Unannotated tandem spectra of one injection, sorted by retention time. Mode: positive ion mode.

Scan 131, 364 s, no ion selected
529.600 : 100%, 786.800 : 97%, 759.000 : 51%, 530.700 : 49%, 715.300 : 38%, 718.700 : 34%, 710.800 : 32%, 707.400 : 31%, 721.500 : 30%, 733.600 : 29%, 569.200 : 27%, 753.700 : 27%, 752.700 : 26%, 759.600 : 25%

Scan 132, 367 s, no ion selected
529.400 : 100%, 529.900 : 63%, 786.800 : 62%, 530.700 : 62%, 678.600 : 48%, 722.700 : 33%, 788.900 : 33%, 647.400 : 32%, 731.800 : 31%, 895.000 : 31%, 734.800 : 30%, 747.900 : 29%, 773.600 : 27%, 760.600 : 27%

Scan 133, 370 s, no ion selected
529.500 : 100%, 678.600 : 78%, 530.800 : 56%, 708.800 : 49%, 747.600 : 49%, 734.800 : 49%, 800.200 : 44%, 761.400 : 43%, 639.400 : 41%, 954.700 : 40%, 679.100 : 37%, 823.600 : 36%, 760.900 : 36%, 731.200 : 34%

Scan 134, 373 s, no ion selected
529.500 : 100%, 755.200 : 58%, 754.700 : 43%, 678.500 : 36%, 530.200 : 33%, 635.700 : 32%, 753.000 : 32%, 758.800 : 31%, 708.500 : 29%, 676.800 : 28%, 665.900 : 27%, 723.000 : 26%, 818.800 : 26%, 784.300 : 23%

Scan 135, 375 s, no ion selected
529.400 : 100%, 754.700 : 88%, 761.000 : 57%, 696.900 : 56%, 746.800 : 54%, 787.800 : 52%, 732.200 : 38%, 719.600 : 36%, 678.500 : 36%, 755.200 : 36%, 736.700 : 33%, 706.300 : 33%, 771.100 : 29%, 709.300 : 28%

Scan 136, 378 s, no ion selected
529.300 : 100%, 694.600 : 67%, 746.800 : 36%, 762.000 : 33%, 761.000 : 32%, 788.600 : 30%, 733.500 : 29%, 738.000 : 28%, 706.800 : 28%, 724.400 : 27%, 761.500 : 27%, 703.800 : 26%, 734.700 : 26%, 759.000 : 26%

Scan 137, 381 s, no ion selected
694.600 : 100%, 529.700 : 87%, 760.700 : 72%, 746.500 : 55%, 722.900 : 42%, 787.200 : 34%, 761.900 : 32%, 732.600 : 30%, 707.600 : 26%, 758.900 : 26%, 778.700 : 26%, 420.700 : 25%, 773.000 : 24%, 791.700 : 24%

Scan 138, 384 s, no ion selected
758.900 : 100%, 732.600 : 96%, 760.600 : 83%, 529.400 : 75%, 787.100 : 69%, 748.400 : 67%, 721.900 : 66%, 530.600 : 66%, 746.500 : 62%, 784.700 : 50%, 620.900 : 44%, 706.800 : 43%, 722.900 : 42%, 578.500 : 40%

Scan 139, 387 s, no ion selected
529.200 : 100%, 748.400 : 86%, 529.700 : 67%, 749.900 : 63%, 530.500 : 58%, 734.700 : 57%, 722.500 : 53%, 760.900 : 52%, 707.700 : 50%, 703.500 : 50%, 763.400 : 49%, 719.700 : 45%, 893.300 : 43%, 787.400 : 43%

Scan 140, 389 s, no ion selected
529.600 : 100%, 530.500 : 78%, 816.800 : 70%, 763.500 : 67%, 761.000 : 61%, 789.800 : 52%, 747.000 : 51%, 719.700 : 45%, 761.500 : 39%, 748.500 : 39%, 528.500 : 38%, 706.700 : 35%, 749.500 : 35%, 758.700 : 34%

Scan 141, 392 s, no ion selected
789.800 : 100%, 748.500 : 79%, 529.200 : 79%, 760.900 : 76%, 529.600 : 71%, 405.300 : 59%, 816.900 : 59%, 717.900 : 58%, 672.800 : 57%, 720.700 : 56%, 814.100 : 54%, 732.700 : 54%, 987.700 : 52%, 746.400 : 52%

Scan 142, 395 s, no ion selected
529.200 : 100%, 760.800 : 44%, 748.200 : 30%, 733.700 : 27%, 530.600 : 23%, 706.700 : 22%, 786.800 : 22%, 620.300 : 21%, 855.700 : 21%, 746.800 : 21%, 550.400 : 19%, 796.500 : 19%, 901.000 : 18%, 730.700 : 18%

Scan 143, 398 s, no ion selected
760.900 : 100%, 732.900 : 70%, 529.300 : 63%, 530.600 : 60%, 748.600 : 59%, 722.600 : 53%, 748.200 : 51%, 768.000 : 47%, 721.000 : 46%, 622.500 : 41%, 528.700 : 37%, 720.300 : 36%, 736.400 : 34%, 747.500 : 33%

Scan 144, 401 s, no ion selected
748.600 : 100%, 529.500 : 97%, 704.500 : 81%, 760.900 : 73%, 721.000 : 61%, 706.600 : 57%, 749.500 : 49%, 757.800 : 42%, 734.800 : 41%, 762.500 : 41%, 530.800 : 40%, 694.200 : 40%, 732.900 : 38%, 722.400 : 38%

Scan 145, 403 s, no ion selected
529.300 : 100%, 786.600 : 57%, 704.500 : 57%, 732.900 : 50%, 530.400 : 47%, 706.600 : 46%, 720.900 : 45%, 760.900 : 41%, 746.500 : 38%, 759.400 : 37%, 594.300 : 35%, 819.400 : 35%, 622.600 : 33%, 753.400 : 33%

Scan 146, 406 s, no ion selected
746.500 : 100%, 529.400 : 75%, 789.000 : 64%, 786.500 : 60%, 773.900 : 58%, 765.000 : 51%, 766.900 : 50%, 758.900 : 49%, 788.500 : 45%, 723.600 : 43%, 789.800 : 41%, 741.000 : 40%, 733.100 : 40%, 821.000 : 39%

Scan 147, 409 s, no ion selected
529.500 : 100%, 760.300 : 70%, 722.400 : 53%, 776.000 : 52%, 748.600 : 48%, 731.900 : 43%, 786.900 : 43%, 748.100 : 38%, 734.700 : 36%, 776.800 : 35%, 814.100 : 35%, 828.100 : 35%, 854.700 : 34%, 761.800 : 33%

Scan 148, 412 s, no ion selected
529.700 : 100%, 748.600 : 51%, 776.000 : 42%, 748.000 : 37%, 774.500 : 35%, 761.300 : 30%, 854.700 : 26%, 722.400 : 25%, 734.100 : 25%, 759.500 : 24%, 691.600 : 23%, 705.600 : 23%, 650.500 : 23%, 648.600 : 22%

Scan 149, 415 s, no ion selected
529.600 : 100%, 748.800 : 73%, 761.000 : 57%, 706.900 : 47%, 748.000 : 47%, 691.600 : 44%, 722.700 : 44%, 782.800 : 41%, 749.900 : 38%, 528.800 : 37%, 786.700 : 36%, 730.500 : 35%, 720.600 : 32%, 621.000 : 30%

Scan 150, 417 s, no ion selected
774.800 : 100%, 723.400 : 70%, 761.100 : 65%, 879.900 : 64%, 760.600 : 62%, 706.900 : 58%, 529.500 : 57%, 718.300 : 55%, 622.900 : 53%, 961.800 : 51%, 749.000 : 51%, 775.700 : 50%, 721.500 : 49%, 722.500 : 49%

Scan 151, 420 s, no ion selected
758.800 : 100%, 722.700 : 86%, 760.700 : 83%, 774.600 : 77%, 748.900 : 75%, 723.400 : 67%, 746.700 : 64%, 749.400 : 63%, 750.700 : 57%, 592.100 : 57%, 576.400 : 55%, 782.800 : 53%, 495.200 : 52%, 798.500 : 52%

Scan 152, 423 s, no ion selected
748.900 : 100%, 760.600 : 45%, 774.600 : 42%, 758.800 : 40%, 788.500 : 37%, 789.700 : 36%, 753.900 : 36%, 529.200 : 35%, 824.400 : 32%, 753.000 : 32%, 747.500 : 31%, 744.600 : 31%, 734.300 : 30%, 785.400 : 30%

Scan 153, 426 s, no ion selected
748.900 : 100%, 748.400 : 76%, 786.600 : 57%, 760.700 : 52%, 787.700 : 51%, 703.800 : 46%, 772.600 : 43%, 705.700 : 39%, 723.900 : 37%, 801.700 : 37%, 763.000 : 36%, 724.900 : 35%, 719.600 : 34%, 789.100 : 34%

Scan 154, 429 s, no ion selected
748.900 : 100%, 529.200 : 38%, 786.400 : 32%, 758.600 : 28%, 749.800 : 26%, 722.700 : 23%, 787.900 : 17%, 719.600 : 17%, 775.600 : 16%, 739.500 : 16%, 847.600 : 14%, 772.600 : 14%, 774.600 : 14%, 788.900 : 14%

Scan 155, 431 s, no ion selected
748.600 : 100%, 774.400 : 32%, 749.700 : 26%, 786.400 : 19%, 775.500 : 17%, 732.300 : 17%, 651.300 : 16%, 529.300 : 16%, 722.700 : 16%, 739.000 : 15%, 694.900 : 14%, 720.000 : 14%, 806.100 : 14%, 707.700 : 14%

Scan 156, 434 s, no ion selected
748.500 : 100%, 529.600 : 76%, 749.900 : 76%, 758.600 : 44%, 775.000 : 27%, 760.600 : 26%, 674.500 : 26%, 774.400 : 26%, 732.700 : 26%, 745.500 : 24%, 547.500 : 23%, 667.600 : 23%, 761.100 : 23%, 735.400 : 23%

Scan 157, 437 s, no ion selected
748.600 : 100%, 529.600 : 48%, 749.900 : 35%, 722.800 : 34%, 760.600 : 29%, 746.400 : 23%, 761.000 : 23%, 733.700 : 19%, 735.000 : 18%, 786.600 : 17%, 653.700 : 16%, 606.700 : 14%, 746.900 : 14%, 787.700 : 14%

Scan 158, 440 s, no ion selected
748.900 : 100%, 758.300 : 54%, 529.600 : 49%, 760.500 : 46%, 751.800 : 40%, 722.800 : 39%, 761.000 : 39%, 786.600 : 34%, 759.100 : 34%, 746.400 : 33%, 733.900 : 30%, 744.900 : 30%, 674.300 : 29%, 774.400 : 29%

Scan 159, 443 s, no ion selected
748.900 : 100%, 749.600 : 72%, 786.700 : 59%, 761.900 : 51%, 760.800 : 45%, 774.700 : 44%, 702.500 : 43%, 529.500 : 39%, 648.500 : 39%, 759.000 : 38%, 720.900 : 36%, 813.400 : 36%, 747.500 : 34%, 753.800 : 34%

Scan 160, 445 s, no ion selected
774.800 : 100%, 529.500 : 81%, 749.600 : 63%, 720.900 : 55%, 748.900 : 54%, 775.600 : 44%, 700.400 : 42%, 747.300 : 40%, 693.300 : 38%, 750.600 : 38%, 821.400 : 37%, 761.900 : 37%, 702.500 : 35%, 760.800 : 35%

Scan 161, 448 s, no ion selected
748.700 : 100%, 774.900 : 53%, 821.400 : 37%, 761.800 : 34%, 529.800 : 31%, 786.600 : 26%, 529.200 : 25%, 734.100 : 24%, 700.400 : 23%, 760.800 : 22%, 751.000 : 20%, 675.800 : 19%, 531.500 : 19%, 789.100 : 19%

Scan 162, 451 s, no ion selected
748.700 : 100%, 774.700 : 80%, 675.900 : 47%, 606.500 : 45%, 776.900 : 45%, 723.500 : 37%, 733.900 : 35%, 747.900 : 32%, 761.800 : 31%, 758.900 : 31%, 731.500 : 29%, 650.700 : 28%, 751.400 : 27%, 720.600 : 27%

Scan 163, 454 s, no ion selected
723.800 : 100%, 776.800 : 86%, 760.900 : 84%, 774.700 : 82%, 748.700 : 79%, 749.700 : 61%, 675.800 : 61%, 606.500 : 58%, 789.000 : 54%, 813.900 : 44%, 529.700 : 42%, 660.800 : 40%, 734.800 : 40%, 773.100 : 39%

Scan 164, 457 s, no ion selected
774.700 : 100%, 723.800 : 62%, 776.800 : 53%, 748.700 : 47%, 722.700 : 39%, 701.600 : 38%, 758.300 : 32%, 798.600 : 32%, 760.900 : 31%, 758.900 : 31%, 675.800 : 30%, 749.900 : 26%, 697.000 : 24%, 732.600 : 23%

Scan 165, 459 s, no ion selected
722.600 : 100%, 776.900 : 74%, 774.700 : 59%, 775.700 : 55%, 758.800 : 51%, 723.800 : 48%, 760.700 : 47%, 529.700 : 47%, 748.700 : 41%, 758.300 : 41%, 733.700 : 38%, 701.600 : 38%, 725.900 : 36%, 752.800 : 36%

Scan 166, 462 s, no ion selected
748.900 : 100%, 748.300 : 90%, 722.600 : 84%, 776.900 : 83%, 529.700 : 72%, 801.400 : 63%, 774.800 : 63%, 775.700 : 63%, 723.700 : 51%, 735.000 : 49%, 750.900 : 47%, 785.700 : 44%, 777.800 : 44%, 758.400 : 37%

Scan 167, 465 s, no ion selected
748.800 : 100%, 723.700 : 74%, 735.000 : 65%, 774.600 : 50%, 761.800 : 45%, 776.900 : 45%, 750.900 : 45%, 776.000 : 44%, 772.700 : 43%, 786.600 : 40%, 722.900 : 38%, 804.800 : 34%, 722.200 : 32%, 735.600 : 29%

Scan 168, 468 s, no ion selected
748.700 : 100%, 772.700 : 87%, 529.500 : 77%, 750.800 : 73%, 777.800 : 61%, 734.900 : 55%, 760.800 : 53%, 761.800 : 45%, 788.700 : 44%, 759.000 : 40%, 774.600 : 39%, 776.000 : 36%, 755.000 : 36%, 786.600 : 35%

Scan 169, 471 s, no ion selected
529.500 : 100%, 748.700 : 92%, 777.800 : 84%, 788.700 : 81%, 760.700 : 62%, 774.700 : 60%, 750.800 : 50%, 720.800 : 47%, 749.900 : 45%, 722.500 : 43%, 759.000 : 41%, 650.900 : 40%, 689.700 : 40%, 777.300 : 38%

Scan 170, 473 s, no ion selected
776.900 : 100%, 750.700 : 99%, 774.600 : 59%, 748.600 : 52%, 775.000 : 49%, 730.900 : 49%, 722.500 : 42%, 746.800 : 38%, 529.400 : 38%, 787.000 : 34%, 777.700 : 33%, 751.900 : 32%, 802.000 : 30%, 758.600 : 28%

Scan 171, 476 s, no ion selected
776.900 : 100%, 748.600 : 78%, 774.600 : 56%, 750.800 : 53%, 776.400 : 41%, 749.600 : 38%, 747.400 : 38%, 650.800 : 37%, 803.000 : 30%, 789.000 : 30%, 706.600 : 29%, 753.900 : 28%, 802.000 : 26%, 673.500 : 25%

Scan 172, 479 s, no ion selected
776.500 : 100%, 774.900 : 63%, 748.900 : 57%, 777.000 : 56%, 650.400 : 55%, 673.400 : 48%, 762.800 : 41%, 651.700 : 38%, 788.900 : 36%, 647.700 : 35%, 722.500 : 34%, 706.600 : 33%, 751.000 : 32%, 758.500 : 31%

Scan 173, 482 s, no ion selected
776.900 : 100%, 748.800 : 91%, 776.200 : 53%, 774.900 : 53%, 758.500 : 51%, 760.700 : 47%, 676.800 : 37%, 530.500 : 35%, 674.600 : 34%, 673.400 : 34%, 762.800 : 34%, 802.700 : 33%, 787.700 : 32%, 761.500 : 31%

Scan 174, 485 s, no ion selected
776.700 : 100%, 761.500 : 51%, 673.800 : 49%, 777.700 : 46%, 748.600 : 39%, 732.700 : 34%, 674.600 : 33%, 733.800 : 33%, 739.100 : 33%, 722.500 : 30%, 774.300 : 30%, 754.900 : 30%, 802.700 : 27%, 774.800 : 26%

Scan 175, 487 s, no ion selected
777.700 : 100%, 776.800 : 93%, 748.600 : 85%, 722.800 : 71%, 676.600 : 70%, 529.600 : 62%, 673.800 : 57%, 767.900 : 55%, 803.000 : 51%, 798.700 : 51%, 760.500 : 49%, 773.800 : 49%, 813.900 : 45%, 803.700 : 40%

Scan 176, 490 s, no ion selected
776.600 : 100%, 750.800 : 40%, 802.800 : 29%, 529.600 : 26%, 673.700 : 24%, 760.500 : 23%, 674.300 : 22%, 774.500 : 21%, 748.500 : 19%, 676.600 : 19%, 803.700 : 19%, 722.800 : 18%, 721.900 : 17%, 884.100 : 16%

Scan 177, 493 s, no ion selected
776.500 : 100%, 676.700 : 73%, 750.800 : 72%, 529.700 : 58%, 673.600 : 51%, 738.900 : 45%, 748.500 : 40%, 677.700 : 37%, 787.900 : 35%, 751.600 : 31%, 758.500 : 29%, 530.400 : 28%, 777.500 : 27%, 674.300 : 27%

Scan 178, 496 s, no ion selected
750.800 : 100%, 776.700 : 77%, 676.700 : 76%, 702.400 : 56%, 777.900 : 56%, 787.900 : 55%, 530.400 : 48%, 748.600 : 48%, 529.800 : 44%, 774.600 : 43%, 751.900 : 42%, 732.900 : 35%, 650.300 : 35%, 758.600 : 34%

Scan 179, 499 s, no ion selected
776.700 : 100%, 760.900 : 53%, 676.800 : 49%, 702.600 : 48%, 774.900 : 44%, 777.800 : 38%, 703.700 : 32%, 750.900 : 30%, 752.000 : 29%, 788.700 : 28%, 733.600 : 26%, 748.300 : 26%, 824.900 : 26%, 677.800 : 25%

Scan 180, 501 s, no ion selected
776.700 : 100%, 750.600 : 33%, 702.600 : 32%, 676.500 : 24%, 751.900 : 18%, 777.600 : 18%, 774.900 : 15%, 761.000 : 14%, 786.700 : 13%, 703.500 : 13%, 775.400 : 12%, 722.900 : 11%, 677.900 : 11%, 748.600 : 10%

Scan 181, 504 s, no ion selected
776.600 : 100%, 777.700 : 49%, 702.400 : 32%, 774.900 : 25%, 676.800 : 22%, 786.700 : 18%, 750.600 : 16%, 802.800 : 13%, 703.600 : 12%, 803.900 : 12%, 529.400 : 10%, 732.900 : 10%, 762.800 : 9%, 778.800 : 9%

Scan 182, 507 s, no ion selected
776.800 : 100%, 777.900 : 34%, 703.500 : 21%, 676.600 : 18%, 702.800 : 17%, 702.400 : 15%, 750.900 : 15%, 762.600 : 11%, 774.900 : 11%, 759.000 : 11%, 732.700 : 11%, 529.600 : 11%, 780.000 : 10%, 802.700 : 10%

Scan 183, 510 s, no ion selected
776.700 : 100%, 777.600 : 28%, 778.900 : 15%, 703.500 : 14%, 676.400 : 11%, 751.000 : 11%, 733.700 : 10%, 702.900 : 10%, 732.600 : 9%, 786.700 : 8%, 761.900 : 8%, 529.600 : 7%, 775.100 : 6%, 759.000 : 6%

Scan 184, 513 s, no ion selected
776.800 : 100%, 778.800 : 29%, 777.400 : 29%, 702.900 : 15%, 775.000 : 12%, 759.900 : 11%, 676.800 : 10%, 751.700 : 10%, 786.900 : 10%, 748.200 : 9%, 702.300 : 9%, 760.900 : 8%, 804.000 : 7%, 703.900 : 7%

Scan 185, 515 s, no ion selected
776.700 : 100%, 774.800 : 34%, 777.800 : 28%, 778.900 : 28%, 751.700 : 26%, 676.700 : 23%, 702.400 : 16%, 702.800 : 16%, 775.600 : 15%, 751.000 : 12%, 733.700 : 12%, 760.500 : 12%, 802.600 : 9%, 800.900 : 9%

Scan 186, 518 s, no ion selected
776.800 : 100%, 777.900 : 49%, 778.900 : 17%, 732.900 : 15%, 676.700 : 14%, 774.700 : 12%, 754.000 : 12%, 702.400 : 10%, 750.900 : 9%, 703.900 : 9%, 677.700 : 9%, 529.500 : 8%, 728.400 : 8%, 739.000 : 7%

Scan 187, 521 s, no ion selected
776.900 : 100%, 777.800 : 31%, 778.800 : 20%, 703.900 : 17%, 702.700 : 15%, 806.500 : 14%, 677.700 : 14%, 760.800 : 13%, 786.700 : 11%, 802.600 : 11%, 804.700 : 10%, 758.400 : 10%, 803.600 : 10%, 780.500 : 10%

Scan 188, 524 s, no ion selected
776.800 : 100%, 777.800 : 47%, 778.800 : 35%, 786.700 : 30%, 702.800 : 28%, 703.800 : 27%, 780.500 : 21%, 806.300 : 18%, 804.800 : 17%, 803.800 : 16%, 760.600 : 13%, 758.400 : 12%, 764.000 : 12%, 754.800 : 11%

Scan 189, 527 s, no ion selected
776.900 : 100%, 777.700 : 78%, 776.400 : 52%, 778.800 : 36%, 786.700 : 35%, 774.800 : 25%, 763.800 : 24%, 806.800 : 24%, 754.800 : 22%, 806.300 : 21%, 751.000 : 21%, 801.700 : 19%, 703.600 : 19%, 780.600 : 18%

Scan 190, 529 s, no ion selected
777.800 : 100%, 776.900 : 58%, 702.900 : 46%, 806.800 : 42%, 780.800 : 40%, 778.800 : 35%, 690.800 : 31%, 763.800 : 29%, 786.800 : 29%, 774.700 : 28%, 703.700 : 27%, 751.000 : 25%, 803.800 : 23%, 803.000 : 23%

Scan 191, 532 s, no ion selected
776.900 : 100%, 777.800 : 61%, 780.800 : 52%, 703.700 : 44%, 702.900 : 41%, 786.800 : 41%, 728.600 : 40%, 804.700 : 33%, 750.800 : 32%, 759.600 : 31%, 774.700 : 28%, 778.700 : 28%, 762.700 : 26%, 729.600 : 24%

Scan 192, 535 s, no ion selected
750.900 : 100%, 776.600 : 83%, 702.700 : 74%, 728.600 : 54%, 778.800 : 48%, 762.000 : 43%, 802.200 : 40%, 751.700 : 39%, 777.700 : 38%, 752.500 : 30%, 703.700 : 29%, 787.000 : 28%, 775.700 : 26%, 497.500 : 26%

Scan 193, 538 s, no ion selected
776.800 : 100%, 702.400 : 52%, 778.800 : 39%, 729.000 : 30%, 703.700 : 29%, 777.900 : 29%, 780.500 : 25%, 802.900 : 23%, 804.600 : 21%, 758.800 : 21%, 775.700 : 20%, 752.500 : 19%, 751.600 : 18%, 802.200 : 16%

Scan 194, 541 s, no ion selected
750.800 : 100%, 776.800 : 68%, 751.600 : 50%, 802.800 : 42%, 758.800 : 42%, 778.700 : 39%, 804.600 : 37%, 774.700 : 34%, 760.400 : 32%, 789.000 : 31%, 754.400 : 30%, 690.400 : 29%, 728.900 : 27%, 529.500 : 27%

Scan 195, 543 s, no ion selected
760.500 : 100%, 804.900 : 97%, 776.600 : 91%, 777.000 : 78%, 729.900 : 53%, 529.500 : 51%, 728.400 : 49%, 751.800 : 44%, 754.300 : 43%, 758.700 : 39%, 755.600 : 38%, 761.000 : 37%, 750.900 : 35%, 746.500 : 34%

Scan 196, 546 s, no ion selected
804.900 : 100%, 751.700 : 84%, 728.400 : 71%, 751.100 : 70%, 750.600 : 68%, 754.800 : 62%, 776.700 : 55%, 760.900 : 55%, 702.600 : 53%, 806.600 : 53%, 704.800 : 52%, 776.300 : 48%, 675.500 : 45%, 760.500 : 43%

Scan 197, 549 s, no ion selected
676.800 : 100%, 777.800 : 76%, 776.900 : 74%, 804.500 : 73%, 675.400 : 63%, 750.600 : 60%, 760.800 : 60%, 675.900 : 59%, 728.700 : 49%, 754.700 : 49%, 706.600 : 48%, 786.800 : 46%, 778.800 : 41%, 751.700 : 39%

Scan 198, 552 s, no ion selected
675.500 : 100%, 804.900 : 94%, 676.800 : 58%, 776.900 : 53%, 754.900 : 49%, 776.400 : 44%, 777.600 : 29%, 750.600 : 26%, 755.900 : 23%, 805.800 : 23%, 755.500 : 23%, 766.900 : 22%, 761.800 : 21%, 728.700 : 20%

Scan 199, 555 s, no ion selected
675.800 : 100%, 676.700 : 72%, 804.900 : 50%, 678.700 : 24%, 777.000 : 21%, 776.400 : 18%, 754.600 : 15%, 805.900 : 15%, 802.900 : 13%, 728.700 : 13%, 662.700 : 11%, 778.800 : 11%, 750.700 : 11%, 777.600 : 11%

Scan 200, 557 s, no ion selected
675.800 : 100%, 678.600 : 63%, 676.700 : 51%, 804.900 : 24%, 679.800 : 17%, 778.700 : 14%, 750.900 : 13%, 776.900 : 11%, 754.600 : 11%, 776.400 : 9%, 805.600 : 9%, 677.800 : 9%, 777.700 : 9%, 802.900 : 8%

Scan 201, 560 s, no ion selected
675.600 : 100%, 678.500 : 42%, 676.800 : 31%, 804.900 : 22%, 679.800 : 16%, 805.900 : 11%, 754.900 : 8%, 751.000 : 8%, 750.600 : 8%, 777.800 : 7%, 702.600 : 6%, 778.500 : 5%, 776.800 : 4%, 751.900 : 4%

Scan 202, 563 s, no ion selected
675.600 : 100%, 678.600 : 74%, 676.900 : 42%, 804.800 : 21%, 679.700 : 20%, 776.900 : 12%, 704.700 : 11%, 805.800 : 10%, 760.700 : 10%, 754.800 : 9%, 705.800 : 8%, 702.000 : 8%, 778.000 : 7%, 702.600 : 7%

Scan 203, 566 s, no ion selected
675.800 : 100%, 678.500 : 59%, 704.700 : 42%, 676.800 : 34%, 701.700 : 22%, 679.600 : 18%, 705.700 : 13%, 804.800 : 13%, 780.600 : 10%, 702.800 : 9%, 677.600 : 9%, 754.600 : 8%, 777.000 : 8%, 778.200 : 7%

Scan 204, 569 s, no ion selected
704.800 : 100%, 675.600 : 88%, 678.700 : 66%, 701.700 : 49%, 705.700 : 30%, 702.900 : 29%, 676.700 : 29%, 679.800 : 17%, 804.800 : 17%, 706.800 : 12%, 776.800 : 11%, 703.400 : 9%, 677.800 : 9%, 750.800 : 8%

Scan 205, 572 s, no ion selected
704.700 : 100%, 675.700 : 58%, 701.700 : 45%, 705.800 : 24%, 678.700 : 20%, 702.900 : 18%, 676.700 : 16%, 679.500 : 11%, 804.700 : 10%, 776.700 : 6%, 780.600 : 6%, 801.700 : 4%, 730.500 : 4%

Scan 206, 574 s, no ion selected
704.800 : 100%, 705.700 : 50%, 678.700 : 31%, 701.800 : 28%, 675.700 : 26%, 702.800 : 13%, 679.600 : 10%, 706.800 : 10%

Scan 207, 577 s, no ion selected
704.800 : 100%, 705.800 : 59%, 730.800 : 39%, 701.700 : 32%, 678.600 : 28%, 731.600 : 18%, 675.700 : 17%, 702.600 : 13%, 706.700 : 12%, 679.700 : 10%, 676.700 : 6%, 707.700 : 4%

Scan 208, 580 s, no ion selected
704.700 : 100%, 730.700 : 84%, 705.700 : 55%, 701.800 : 25%, 731.800 : 23%, 678.500 : 14%, 702.800 : 14%, 732.800 : 12%, 706.600 : 9%, 679.700 : 7%, 675.600 : 7%, 676.800 : 5%

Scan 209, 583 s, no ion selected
730.700 : 100%, 704.800 : 87%, 731.600 : 41%, 705.800 : 26%, 701.800 : 25%, 732.700 : 18%, 678.600 : 15%, 675.700 : 11%, 702.800 : 10%, 679.700 : 8%, 706.800 : 7%, 676.700 : 5%

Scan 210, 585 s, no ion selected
730.500 : 100%, 704.600 : 51%, 731.700 : 41%, 705.700 : 18%, 732.700 : 12%, 678.600 : 10%, 701.700 : 10%, 675.600 : 5%, 706.700 : 5%

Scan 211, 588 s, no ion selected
730.700 : 100%, 704.500 : 35%, 731.800 : 21%, 705.800 : 13%, 701.700 : 7%, 732.700 : 7%, 678.600 : 5%, 702.700 : 4%

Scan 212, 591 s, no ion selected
730.800 : 100%, 731.600 : 54%, 704.700 : 29%, 732.800 : 9%, 705.700 : 9%, 675.700 : 6%, 678.700 : 5%, 701.600 : 4%

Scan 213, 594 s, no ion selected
730.700 : 100%, 731.800 : 40%, 704.700 : 23%, 705.700 : 11%, 732.600 : 7%, 701.700 : 7%, 678.700 : 5%

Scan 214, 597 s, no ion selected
730.600 : 100%, 731.700 : 38%, 704.800 : 29%, 705.800 : 13%, 732.700 : 11%, 678.700 : 7%, 677.800 : 5%, 701.700 : 5%, 675.600 : 4%

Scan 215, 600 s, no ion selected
730.700 : 100%, 731.800 : 38%, 704.700 : 19%, 705.700 : 12%, 732.800 : 9%, 678.700 : 8%, 701.700 : 8%, 756.900 : 8%, 677.900 : 4%

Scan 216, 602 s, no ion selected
730.700 : 100%, 731.700 : 59%, 704.800 : 27%, 756.900 : 22%, 705.700 : 19%, 757.800 : 15%, 689.800 : 10%, 701.800 : 10%, 732.900 : 10%, 732.500 : 8%, 677.700 : 8%, 678.800 : 8%, 780.600 : 4%

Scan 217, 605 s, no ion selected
730.700 : 100%, 731.600 : 37%, 756.800 : 18%, 704.700 : 17%, 689.700 : 11%, 732.800 : 11%, 757.700 : 9%, 705.800 : 7%, 678.700 : 6%, 780.700 : 5%, 675.500 : 5%, 677.500 : 4%

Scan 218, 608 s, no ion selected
730.800 : 100%, 704.700 : 52%, 731.800 : 50%, 756.700 : 23%, 757.700 : 15%, 732.800 : 9%, 705.500 : 9%, 675.600 : 7%, 678.400 : 7%, 701.800 : 7%, 677.700 : 6%, 689.500 : 6%, 780.700 : 5%, 758.700 : 5%

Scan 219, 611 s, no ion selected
730.700 : 100%, 731.900 : 37%, 756.800 : 26%, 704.600 : 26%, 757.700 : 16%, 732.700 : 10%, 705.700 : 8%, 689.900 : 6%, 780.700 : 6%, 701.700 : 6%, 677.700 : 6%, 678.500 : 5%, 675.600 : 5%, 689.500 : 4%

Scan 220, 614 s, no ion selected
730.700 : 100%, 756.600 : 85%, 731.800 : 79%, 704.800 : 49%, 757.700 : 38%, 705.800 : 25%, 732.800 : 18%, 758.700 : 15%, 780.900 : 14%, 689.900 : 12%, 678.600 : 12%, 701.800 : 12%, 780.500 : 12%, 806.700 : 12%

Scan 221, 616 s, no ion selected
730.700 : 100%, 756.700 : 74%, 731.800 : 36%, 704.700 : 31%, 757.700 : 25%, 806.900 : 13%, 732.700 : 11%, 705.700 : 10%, 675.800 : 9%, 689.800 : 8%, 701.600 : 8%, 780.900 : 8%, 678.500 : 7%, 718.800 : 6%

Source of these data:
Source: Homo sapiens
Sample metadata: material: mammary epithelial stem-like cells; strain: hMEC FL2; method: P184 scan
Study: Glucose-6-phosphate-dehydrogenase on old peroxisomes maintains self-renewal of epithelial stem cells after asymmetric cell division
